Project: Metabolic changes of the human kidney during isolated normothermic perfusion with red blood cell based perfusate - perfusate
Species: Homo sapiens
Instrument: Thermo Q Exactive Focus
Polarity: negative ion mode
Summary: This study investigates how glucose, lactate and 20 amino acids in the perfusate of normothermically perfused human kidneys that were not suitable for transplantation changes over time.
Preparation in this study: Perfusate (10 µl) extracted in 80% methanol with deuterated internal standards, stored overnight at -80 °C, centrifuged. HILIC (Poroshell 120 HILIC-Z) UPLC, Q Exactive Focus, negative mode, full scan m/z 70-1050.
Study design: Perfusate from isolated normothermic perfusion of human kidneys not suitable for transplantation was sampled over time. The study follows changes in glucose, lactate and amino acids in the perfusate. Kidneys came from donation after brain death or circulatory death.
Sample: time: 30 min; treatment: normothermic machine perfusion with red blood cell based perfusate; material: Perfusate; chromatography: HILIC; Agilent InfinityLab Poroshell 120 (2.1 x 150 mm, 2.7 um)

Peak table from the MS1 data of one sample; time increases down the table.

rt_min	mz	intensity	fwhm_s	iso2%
0.31	159.894	3.1e5	3	-
0.31	197.060	2.9e5	1	-
0.31	139.932	2.9e5	2	-
0.31	289.086	2.4e5	1	-
0.31	138.019	2.0e5	3	-
0.31	381.113	2.0e5	1	-
0.31	261.838	1.7e5	1	-
0.31	149.060	1.5e5	1	-
0.31	200.850	1.4e5	2	-
0.31	227.071	1.4e5	2	-
0.31	415.695	1.4e5	2	-
0.31	262.818	1.3e5	2	-
0.31	203.904	1.2e5	1	-
0.31	348.898	1.1e5	1	-
0.31	337.905	1.0e5	1	-
0.31	183.004	1.0e5	1	-
0.31	199.076	8.9e4	1	-
0.31	614.559	6.7e4	2	-
0.31	187.051	6.4e4	22	-
0.31	383.705	6.2e4	1	-
0.31	141.067	6.1e4	13	-
0.31	150.056	5.9e4	2	-
0.31	225.854	5.8e4	2	-
0.31	93.034	5.7e4	1	-
0.31	360.742	5.3e4	1	-
0.31	161.061	5.2e4	2	-
0.31	448.999	5.2e4	3	-
0.31	585.853	4.7e4	3	-
0.31	297.243	4.5e4	2	-
0.31	178.087	4.1e4	2	-
0.31	181.014	3.9e4	2	-
0.32	108.922	3.1e5	2	-
0.32	561.686	3.1e5	1	-
0.32	123.902	3.1e5	5	-
0.32	256.846	3.0e5	5	-
0.32	299.775	3.0e5	2	-
0.32	183.934	2.9e5	12	-
0.32	214.071	2.8e5	73	-
0.32	514.635	2.6e5	2	-
0.32	219.175	2.5e5	7	-
0.32	249.970	2.5e5	2	-
0.32	156.895	2.4e5	3	-
0.32	503.939	2.3e5	3	-
0.32	260.860	2.3e5	2	-
0.32	338.760	2.3e5	4	-
0.32	699.475	2.3e5	2	-
0.32	319.776	2.3e5	3	-
0.32	204.904	2.1e5	2	-
0.32	599.551	2.0e5	2	-
0.32	438.686	2.0e5	3	-
0.32	238.835	1.9e5	3	-
0.32	616.553	1.8e5	2	41
0.32	397.108	1.7e5	1	-
0.32	164.895	1.7e5	3	-
0.32	497.632	1.7e5	1	-
0.32	700.475	1.7e5	1	-
0.32	213.851	1.5e5	2	-
0.32	113.926	1.5e5	2	-
0.32	661.610	1.5e5	1	-
0.32	141.923	1.3e5	2	-
0.32	202.903	1.3e5	2	-
0.32	600.552	1.3e5	2	-
0.32	156.944	1.3e5	5	-
0.32	360.785	1.3e5	2	-
0.32	300.979	1.2e5	2	-
0.32	243.066	1.1e5	1	-
0.32	238.912	1.1e5	7	-
0.32	412.714	1.1e5	2	-
0.32	148.096	1.0e5	72	-
0.32	125.900	1.0e5	3	-
0.32	264.968	9.9e4	2	-
0.32	198.931	8.9e4	3	-
0.32	259.819	8.8e4	1	-
0.32	339.760	8.8e4	3	-
0.32	601.551	8.8e4	2	-
0.32	258.864	8.8e4	4	-
0.32	96.986	8.7e4	1	-
0.32	238.815	8.3e4	4	-
0.32	165.055	7.4e4	1	-
0.32	138.910	7.2e4	7	-
0.32	301.831	7.1e4	1	-
0.32	200.903	7.1e4	2	-
0.32	100.926	7.0e4	2	-
0.32	260.817	6.6e4	2	-
0.32	462.668	6.4e4	1	-
0.32	130.087	6.4e4	70	-
0.32	436.691	6.3e4	1	-
0.32	107.426	6.2e4	2	-
0.32	362.743	6.2e4	2	-
0.32	206.906	6.1e4	2	-
0.32	697.480	6.0e4	2	-
0.32	799.397	6.0e4	1	-
0.32	179.035	6.0e4	2	-
0.32	100.933	6.0e4	2	-
0.32	200.858	5.3e4	3	-
0.32	261.860	5.2e4	2	-
0.32	597.556	5.2e4	2	-
0.32	442.700	5.2e4	1	-
0.32	228.066	5.2e4	1	-
0.32	460.668	5.1e4	2	-
0.32	197.856	4.9e4	2	-
0.32	166.914	4.9e4	3	-
0.32	336.766	4.8e4	3	-
0.32	83.025	4.8e4	3	-
0.32	186.925	4.7e4	2	-
0.32	112.040	4.6e4	7	-
0.32	127.897	4.5e4	4	-
0.32	256.820	4.4e4	2	-
0.32	191.071	4.4e4	1	-
0.32	164.071	4.4e4	2	-
0.32	261.819	4.2e4	1	-
0.32	139.051	4.2e4	2	-
0.32	177.055	4.1e4	1	-
0.32	145.050	3.8e4	12	-
0.32	638.534	3.8e4	2	-
0.32	254.851	3.7e4	4	-
0.32	315.770	3.7e4	3	-
0.33	237.817	3.0e5	3	-
0.33	81.046	1.6e5	23	-
0.33	395.756	1.6e5	5	-
0.33	189.139	1.3e5	72	-
0.33	312.790	1.0e5	2	-
0.33	538.610	9.5e4	2	-
0.33	147.946	8.8e4	3	-
0.33	315.254	7.7e4	2	-
0.33	539.611	5.6e4	2	-
0.33	194.093	5.5e4	65	-
0.33	420.752	5.1e4	4	-
0.33	233.825	5.0e4	4	-
0.33	698.479	4.7e4	2	-
0.33	242.220	4.2e4	3	-
0.33	512.640	3.6e4	2	-
0.33	394.756	3.1e5	5	-
0.33	334.745	1.1e5	3	-
0.33	138.890	8.7e4	6	-
0.33	149.944	4.4e4	5	-
0.33	142.924	4.4e4	3	-
0.33	253.793	3.7e4	2	-
0.33	359.744	3.3e4	2	-
0.34	74.033	5.3e4	69	-
0.34	297.781	3.7e4	3	-
0.35	209.129	6.2e4	17	-
0.35	396.754	5.3e4	4	-
0.35	162.931	4.5e4	11	-
0.36	163.008	3.4e4	42	-
0.36	116.963	6.1e4	2	-
0.36	192.078	4.2e4	68	-
0.37	174.887	4.4e4	13	-
0.37	292.836	1.9e5	9	-
0.37	297.828	3.5e4	6	-
0.38	201.906	2.2e5	11	-
0.38	152.035	2.1e5	27	-
0.38	296.828	1.4e5	9	-
0.38	160.061	3.2e4	65	-
0.39	223.872	4.0e4	13	-
0.39	337.796	4.3e4	15	-
0.40	156.921	1.3e5	14	-
0.40	125.900	5.0e4	5	-
0.40	210.088	1.5e5	71	-
0.40	316.890	1.4e5	17	-
0.40	95.980	8.6e4	68	-
0.40	340.795	6.0e4	17	-
0.40	221.874	5.4e4	13	-
0.40	334.797	3.8e4	14	-
0.41	394.867	7.8e4	16	-
0.41	76.970	6.9e4	67	-
0.41	200.911	3.2e4	12	-
0.42	315.893	4.3e4	18	-
0.42	158.956	9.0e4	70	-
0.43	112.001	4.1e4	14	-
0.44	156.998	1.3e5	86	-
0.44	151.043	4.7e4	35	-
0.46	101.061	2.2e5	69	-
0.46	143.915	5.8e4	33	-
0.47	196.853	5.4e4	45	-
0.48	96.977	6.0e4	66	-
0.48	125.900	3.8e4	16	-
0.49	194.856	5.9e4	49	-
0.50	87.045	2.0e5	49	-
0.55	237.871	4.3e4	39	-
0.56	162.982	5.2e4	69	-
0.56	234.872	3.7e4	41	-
0.57	156.005	9.0e4	70	-
0.57	96.986	8.7e4	20	-
0.58	238.870	4.8e4	29	-
0.58	240.871	6.4e4	38	-
0.62	272.883	4.8e4	40	-
0.64	196.903	1.1e5	65	-
0.65	134.080	4.0e4	67	-
0.67	287.081	6.9e4	57	-
0.67	157.006	5.0e4	68	-
0.71	125.900	3.8e4	20	-
0.72	192.911	1.3e5	66	-
0.75	371.055	4.0e4	51	-
0.75	172.958	2.6e5	85	-
0.77	99.006	1.2e5	66	-
0.83	83.033	1.1e5	72	-
0.83	98.967	4.9e4	66	-
0.83	118.004	4.0e4	42	-
0.83	217.878	3.5e4	52	-
